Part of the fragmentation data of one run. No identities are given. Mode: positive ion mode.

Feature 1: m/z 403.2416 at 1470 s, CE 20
```text
45.916, 28;
96.067, 28;
133.102, 100;
165.956, 91;
207.069, 97;
207.816, 28;
220.215, 28;
264.777, 31;
362.995, 28;
374.250, 28;
403.241, 75
```

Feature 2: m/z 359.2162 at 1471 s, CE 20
```text
55.935, 66;
132.901, 100;
157.843, 24;
181.042, 24;
211.848, 24;
241.045, 24;
305.311, 24;
350.300, 24
```

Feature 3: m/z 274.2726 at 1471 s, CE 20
```text
70.957, 46;
158.976, 66;
169.062, 13;
189.930, 13;
200.135, 13;
214.922, 60;
229.908, 13;
274.271, 100
```

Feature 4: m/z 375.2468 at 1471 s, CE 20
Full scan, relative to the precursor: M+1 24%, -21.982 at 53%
```text
43.054, 7;
76.960, 2;
112.914, 2;
196.975, 8;
219.935, 8;
234.911, 10;
256.074, 10;
272.861, 10;
291.171, 7;
304.848, 7;
331.918, 6;
375.246, 100
```

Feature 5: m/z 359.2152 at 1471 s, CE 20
```text
151.185, 16;
167.929, 46;
171.034, 16;
204.256, 16;
220.981, 57;
267.264, 77;
274.863, 16;
297.203, 41;
297.239, 100;
301.072, 48
```

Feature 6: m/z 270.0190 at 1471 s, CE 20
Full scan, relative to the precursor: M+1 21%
```text
40.023, 10;
59.047, 100;
89.938, 68;
115.967, 53;
160.919, 26;
198.037, 10;
201.766, 10
```

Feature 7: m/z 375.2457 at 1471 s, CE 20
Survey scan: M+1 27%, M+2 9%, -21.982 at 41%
```text
121.991, 2;
126.025, 2;
174.872, 2;
275.192, 5;
319.958, 6;
359.863, 2;
375.245, 100
```

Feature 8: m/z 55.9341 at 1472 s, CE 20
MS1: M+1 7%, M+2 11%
```text
49.211, 18;
52.660, 18;
53.938, 48;
55.934, 100
```

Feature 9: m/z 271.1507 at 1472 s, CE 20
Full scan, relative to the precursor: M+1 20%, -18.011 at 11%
```text
43.054, 35;
45.034, 100;
69.933, 48;
69.968, 12;
73.027, 39;
93.071, 45;
150.912, 19;
163.895, 12;
186.935, 53;
191.140, 56;
226.963, 49;
254.242, 33
```

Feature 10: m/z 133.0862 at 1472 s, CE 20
```text
83.250, 100
```

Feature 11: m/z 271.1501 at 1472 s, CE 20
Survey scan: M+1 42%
```text
45.032, 42;
55.934, 100;
97.931, 47;
110.111, 16;
114.133, 16;
120.158, 16;
160.908, 62;
161.907, 47;
178.919, 76;
254.162, 16
```

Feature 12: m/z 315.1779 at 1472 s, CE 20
```text
57.034, 76;
69.051, 80;
80.947, 76;
183.943, 56;
209.940, 40;
230.246, 100;
261.137, 18
```

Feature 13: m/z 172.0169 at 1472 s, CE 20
```text
44.393, 20;
55.934, 100;
107.496, 20;
113.114, 20;
121.447, 20;
160.592, 20
```

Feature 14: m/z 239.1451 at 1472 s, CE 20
```text
45.033, 100;
46.035, 16;
55.934, 22;
55.941, 14;
89.058, 5;
100.967, 20;
129.971, 19;
142.070, 9;
188.076, 4;
210.200, 4
```

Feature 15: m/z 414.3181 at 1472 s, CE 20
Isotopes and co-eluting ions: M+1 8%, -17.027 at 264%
```text
41.039, 43;
43.037, 71;
45.033, 54;
70.970, 13;
126.840, 13;
157.025, 100;
158.862, 13;
166.094, 77;
188.909, 13;
209.113, 59;
228.899, 13;
324.810, 32;
335.836, 13;
352.206, 13
```

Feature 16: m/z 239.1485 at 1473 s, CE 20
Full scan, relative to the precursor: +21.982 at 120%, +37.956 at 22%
```text
42.044, 24;
45.019, 16;
45.034, 100;
46.908, 4;
55.934, 25;
72.013, 4;
73.027, 13;
118.869, 4;
126.105, 4;
129.969, 29;
146.977, 18;
164.980, 13;
167.916, 24;
180.988, 15;
187.045, 22
```

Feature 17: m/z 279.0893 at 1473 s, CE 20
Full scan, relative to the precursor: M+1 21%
```text
45.033, 69;
55.053, 19;
55.934, 10;
56.939, 37;
70.957, 29;
72.938, 13;
73.029, 12;
100.931, 33;
100.968, 20;
114.984, 12;
116.974, 16;
118.942, 100;
135.946, 21;
151.170, 4;
153.954, 23;
158.971, 34;
160.990, 13;
173.048, 25;
176.984, 10;
201.048, 12;
203.130, 4;
203.251, 4;
220.038, 30;
220.082, 4;
236.941, 26
```

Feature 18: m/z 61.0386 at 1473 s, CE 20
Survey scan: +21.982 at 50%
```text
47.372, 100;
52.056, 100
```

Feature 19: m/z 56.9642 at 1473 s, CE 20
```text
45.370, 100;
50.559, 100
```

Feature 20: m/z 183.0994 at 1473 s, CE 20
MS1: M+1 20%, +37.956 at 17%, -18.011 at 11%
```text
63.239, 100;
66.031, 100;
152.190, 100
```

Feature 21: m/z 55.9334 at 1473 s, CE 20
```text
55.934, 100
```

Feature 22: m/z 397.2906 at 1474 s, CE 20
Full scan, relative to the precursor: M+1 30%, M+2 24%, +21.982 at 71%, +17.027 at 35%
```text
43.056, 26;
45.034, 54;
45.043, 11;
53.041, 26;
56.897, 6;
71.085, 100;
72.089, 61;
105.143, 6;
189.034, 23;
215.068, 6;
218.049, 6;
219.867, 22;
227.126, 26;
271.149, 14;
272.155, 28;
311.995, 26;
397.293, 22
```

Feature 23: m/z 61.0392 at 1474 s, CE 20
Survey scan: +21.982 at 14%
```text
55.988, 100
```

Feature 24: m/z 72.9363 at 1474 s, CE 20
```text
55.933, 100;
63.662, 7
```

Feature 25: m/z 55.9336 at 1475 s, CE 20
```text
48.208, 6;
53.001, 52;
53.738, 11;
55.934, 100
```

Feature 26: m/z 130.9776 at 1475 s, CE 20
```text
40.325, 100;
57.832, 100;
101.472, 100;
124.055, 100;
127.563, 100
```

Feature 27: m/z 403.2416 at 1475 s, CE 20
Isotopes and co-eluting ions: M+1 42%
```text
92.972, 12;
125.944, 61;
180.785, 12;
294.705, 12;
325.728, 12;
403.242, 100
```

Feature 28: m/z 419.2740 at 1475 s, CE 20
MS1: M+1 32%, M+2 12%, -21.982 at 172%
```text
153.174, 9;
290.747, 9;
323.327, 9;
349.874, 9;
419.273, 100
```

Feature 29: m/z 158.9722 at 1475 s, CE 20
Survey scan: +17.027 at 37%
```text
56.018, 17;
56.028, 13;
56.942, 100;
127.860, 12;
139.018, 12;
148.172, 12
```

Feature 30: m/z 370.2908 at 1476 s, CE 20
```text
43.054, 73;
45.032, 76;
46.037, 95;
53.038, 80;
61.039, 100;
64.725, 12;
71.086, 45;
79.589, 15;
115.998, 12;
119.088, 70;
150.984, 65;
153.798, 12;
183.097, 53;
195.113, 45;
225.995, 65;
227.129, 42;
240.611, 12;
244.370, 12;
259.239, 30;
281.522, 12;
306.279, 12;
313.236, 12
```

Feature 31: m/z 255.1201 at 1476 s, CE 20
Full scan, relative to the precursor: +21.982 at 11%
```text
41.051, 11;
45.036, 54;
57.069, 100;
100.072, 60;
137.962, 41;
248.952, 11
```

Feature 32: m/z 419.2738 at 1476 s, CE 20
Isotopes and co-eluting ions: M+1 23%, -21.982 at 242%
```text
166.075, 24;
176.988, 82;
250.860, 42;
267.030, 24;
290.227, 24;
297.277, 66;
316.367, 24;
353.783, 24;
419.275, 100
```

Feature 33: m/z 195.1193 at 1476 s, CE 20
```text
44.057, 77;
45.039, 100;
57.032, 68;
65.069, 19;
112.119, 19;
137.934, 19;
152.972, 81
```

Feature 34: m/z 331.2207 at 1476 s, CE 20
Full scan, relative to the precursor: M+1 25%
```text
46.072, 89;
48.010, 15;
57.069, 98;
57.086, 67;
85.102, 92;
114.036, 15;
130.978, 71;
147.051, 97;
148.992, 69;
151.912, 79;
205.929, 52;
209.962, 100;
210.966, 41;
211.003, 62;
217.013, 49;
220.965, 15;
221.952, 15;
228.980, 57;
259.913, 21;
272.962, 74;
322.147, 15;
331.219, 41
```

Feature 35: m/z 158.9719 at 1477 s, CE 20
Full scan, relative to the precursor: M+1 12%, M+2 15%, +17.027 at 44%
```text
56.942, 100;
57.153, 14;
70.957, 44;
76.550, 14;
77.743, 14;
124.286, 14
```

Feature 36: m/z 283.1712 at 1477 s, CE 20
```text
43.054, 46;
45.033, 100;
55.054, 47;
57.070, 75;
57.316, 10;
74.195, 10;
83.084, 86;
113.173, 10;
115.074, 64;
116.594, 10;
148.649, 10;
168.348, 10;
171.487, 21;
173.389, 10;
201.918, 36;
204.885, 47;
227.050, 64
```

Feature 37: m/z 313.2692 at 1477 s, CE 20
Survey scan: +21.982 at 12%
```text
43.055, 80;
45.032, 100;
57.070, 87;
68.970, 20
```

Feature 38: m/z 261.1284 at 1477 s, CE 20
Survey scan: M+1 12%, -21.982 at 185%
```text
45.033, 100;
56.942, 42;
147.981, 51;
148.987, 28;
181.178, 13;
242.098, 13;
253.201, 13;
261.127, 77
```

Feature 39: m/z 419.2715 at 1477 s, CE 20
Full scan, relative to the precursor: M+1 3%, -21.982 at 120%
```text
96.117, 12;
146.071, 50;
175.852, 12;
193.848, 12;
215.031, 28;
256.900, 42;
311.966, 12;
332.176, 12;
359.216, 39;
373.053, 12;
398.236, 12;
419.274, 100
```

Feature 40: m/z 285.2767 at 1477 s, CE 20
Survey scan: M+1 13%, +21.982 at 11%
```text
57.069, 95;
73.030, 100;
114.067, 22;
246.992, 11
```

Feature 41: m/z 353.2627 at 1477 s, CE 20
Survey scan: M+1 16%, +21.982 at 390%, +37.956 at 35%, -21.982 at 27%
```text
45.035, 100;
54.036, 72;
56.968, 46;
57.070, 53;
59.049, 59;
61.039, 47;
85.101, 37;
121.066, 42;
308.074, 48;
331.810, 10;
344.293, 10
```

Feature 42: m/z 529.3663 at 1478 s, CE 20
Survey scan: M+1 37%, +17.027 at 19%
```text
45.035, 100;
81.936, 14;
109.010, 14;
110.122, 14;
162.197, 14;
164.112, 63;
165.090, 52;
169.880, 78;
187.047, 14;
197.984, 14;
203.845, 33;
212.263, 14;
226.068, 14;
294.274, 14;
306.328, 14;
315.730, 14;
330.071, 14;
424.831, 14;
457.534, 14;
477.070, 14;
486.006, 14;
487.959, 14;
499.343, 14
```

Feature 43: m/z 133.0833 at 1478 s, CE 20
```text
56.963, 100;
93.810, 26;
109.677, 26
```

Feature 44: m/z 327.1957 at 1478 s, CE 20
```text
45.032, 56;
55.053, 51;
57.069, 93;
71.085, 61;
81.068, 100;
92.110, 11;
133.079, 57;
158.931, 60;
172.022, 11;
179.991, 11;
188.011, 11;
203.918, 29;
208.974, 62;
210.969, 35;
244.043, 33;
276.022, 11
```

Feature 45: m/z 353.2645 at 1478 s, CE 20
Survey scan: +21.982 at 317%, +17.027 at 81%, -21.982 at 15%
```text
45.033, 100;
72.089, 79;
73.029, 72;
115.872, 19;
158.986, 83;
161.202, 19
```

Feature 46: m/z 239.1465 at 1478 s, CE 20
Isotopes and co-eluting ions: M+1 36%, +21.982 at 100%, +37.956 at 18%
```text
41.039, 28;
45.034, 100;
55.932, 7;
73.026, 28;
116.864, 5;
139.031, 33;
145.098, 27;
183.896, 5
```

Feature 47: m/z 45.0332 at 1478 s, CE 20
```text
42.275, 100
```

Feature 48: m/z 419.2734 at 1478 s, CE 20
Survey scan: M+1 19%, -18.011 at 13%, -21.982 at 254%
```text
61.038, 10;
74.952, 9;
190.988, 9;
256.956, 9;
330.737, 9;
419.274, 100
```

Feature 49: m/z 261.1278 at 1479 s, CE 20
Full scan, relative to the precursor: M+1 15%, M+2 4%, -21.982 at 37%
```text
43.017, 83;
93.071, 98;
147.076, 90;
165.127, 100;
191.035, 100;
261.125, 73
```

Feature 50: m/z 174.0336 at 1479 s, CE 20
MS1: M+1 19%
```text
151.235, 100
```

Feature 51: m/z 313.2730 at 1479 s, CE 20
```text
41.038, 84;
43.056, 100;
55.017, 49;
57.032, 100;
133.911, 55;
207.212, 36;
254.957, 52
```

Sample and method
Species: Homo sapiens
Instrument: Bruker TIMS tof MS
This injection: material: urine; extract: FASP residue (concentrate); chromatography: Reversed phase; Bruker Intensity Solo 1.8 C18-2 (2.1 × 100 mm 1.8 μm 90 Å)
Data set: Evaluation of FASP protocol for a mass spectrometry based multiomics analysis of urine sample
